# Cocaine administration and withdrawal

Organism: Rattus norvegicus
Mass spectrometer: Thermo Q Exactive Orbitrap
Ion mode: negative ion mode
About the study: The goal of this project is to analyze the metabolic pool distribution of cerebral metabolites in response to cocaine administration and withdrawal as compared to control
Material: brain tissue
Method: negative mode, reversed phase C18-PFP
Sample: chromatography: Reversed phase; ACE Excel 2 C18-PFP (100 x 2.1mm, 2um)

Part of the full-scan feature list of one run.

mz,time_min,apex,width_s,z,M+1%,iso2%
488.3,3.24,1.3e4,2,1,41,-
867.0,3.24,8.8e3,3,-,-,-
961.7,3.24,6.5e3,5,1,65,-
158.1,3.24,6.5e3,3,-,-,-
376.1,3.25,6.1e3,2,-,-,-
286.2,3.25,5.9e3,3,-,-,-
391.2,3.26,6.9e3,5,1,38,-
320.0,3.26,9.3e3,2,-,-,-
967.3,3.26,6.2e3,4,-,-,-
695.0,3.27,1.8e4,2,-,-,-
409.2,3.27,1.5e4,2,1,31,-
926.8,3.27,1.4e4,5,-,-,-
458.2,3.27,1.1e4,2,-,-,-
556.2,3.27,8.3e3,3,-,-,-
967.9,3.27,7.6e3,4,-,-,-
741.6,3.27,7.4e3,4,1,64,-
966.9,3.27,7.3e3,4,-,-,-
383.1,3.27,6.0e3,3,-,-,-
675.2,3.28,1.8e4,2,1,49,19
359.2,3.28,9.7e3,2,-,-,-
190.1,3.28,9.6e3,3,-,-,-
951.5,3.28,7.5e3,5,-,-,-
800.9,3.28,6.2e3,6,-,-,-
995.1,3.28,6.0e3,5,-,-,-
390.3,3.30,8.8e3,2,-,-,-
197.0,3.31,1.3e4,3,-,-,-
745.7,3.31,1.3e4,3,-,-,-
322.2,3.31,9.2e3,2,-,-,-
341.2,3.31,6.0e3,4,-,-,-
333.2,3.32,8.2e3,2,-,-,-
476.2,3.34,1.5e4,2,1,31,-
243.2,3.34,1.1e4,2,-,-,-
987.2,3.34,8.8e3,3,1,88,-
240.1,3.34,7.8e3,2,-,-,-
780.5,3.34,7.3e3,2,1,61,-
407.2,3.34,7.2e3,2,1,33,-
850.7,3.34,6.6e3,2,-,-,-
986.5,3.34,1.1e4,2,-,-,-
959.5,3.34,7.9e3,4,-,-,-
708.4,3.34,5.8e3,5,-,-,-
862.1,3.35,8.0e3,3,1,37,-
359.3,3.36,1.0e4,3,-,-,-
719.3,3.36,1.0e4,3,-,-,-
405.3,3.36,1.0e4,2,1,21,-
988.5,3.36,9.1e3,4,-,-,-
372.3,3.37,7.6e3,4,-,-,-
350.2,3.38,3.5e4,2,1,19,11
304.1,3.38,2.1e4,2,1,14,-
493.3,3.38,1.1e4,2,1,51,-
796.8,3.38,1.9e4,1,1,21,-
409.3,3.38,1.2e4,2,-,-,-
727.1,3.39,9.3e3,3,-,-,-
770.6,3.39,6.6e3,4,-,-,-
460.3,3.40,2.4e4,2,1,24,9
292.2,3.40,1.7e4,2,1,24,17
190.1,3.40,1.4e4,2,1,15,-
540.3,3.40,9.4e3,3,-,-,-
255.2,3.41,1.9e4,5,1,22,-
720.6,3.41,1.6e4,2,1,44,-
322.2,3.41,1.4e4,2,-,-,-
633.4,3.41,1.3e4,3,1,47,20
930.4,3.41,6.2e3,2,1,93,-
488.2,3.41,1.6e4,2,-,-,-
605.1,3.41,1.4e4,4,1,37,-
329.2,3.41,7.9e3,5,-,-,-
899.8,3.41,5.9e3,3,-,-,-
787.7,3.43,1.8e4,2,-,-,-
783.2,3.44,2.0e4,3,1,22,-
281.2,3.44,1.6e4,3,1,23,-
788.3,3.44,6.2e3,4,-,-,-
774.0,3.45,2.2e4,2,-,-,-
324.2,3.45,1.9e4,2,1,24,-
935.2,3.46,3.4e4,3,-,-,-
850.5,3.46,2.3e4,3,1,28,-
867.2,3.46,1.9e4,2,1,20,-
937.9,3.46,1.1e4,3,1,59,-
946.7,3.46,9.3e3,4,-,-,-
908.4,3.46,7.7e3,4,1,62,-
619.2,3.46,7.1e3,3,-,-,-
925.4,3.46,2.4e4,2,1,47,16
906.1,3.46,1.9e4,1,1,38,-
978.8,3.46,1.9e4,1,-,-,-
381.3,3.46,1.4e4,2,1,27,-
809.7,3.46,1.1e4,2,-,-,-
966.8,3.46,7.8e3,5,1,76,-
989.7,3.46,7.7e3,4,-,-,-
825.0,3.47,2.9e4,2,-,-,-
952.0,3.47,1.7e4,3,1,41,21
851.1,3.47,1.6e4,2,-,-,-
659.7,3.47,1.1e4,4,-,-,-
947.7,3.47,1.1e4,2,1,72,-
967.4,3.47,8.4e3,1,-,-,-
966.2,3.47,8.2e3,4,-,-,-
917.3,3.47,6.8e3,4,1,46,-
979.3,3.48,7.0e3,5,-,-,-
433.2,3.48,5.9e3,3,-,-,-
792.1,3.49,2.0e4,2,-,-,-
386.3,3.49,1.7e4,2,1,28,-
493.3,3.49,8.7e3,3,1,36,22
957.0,3.49,6.6e3,4,-,-,-
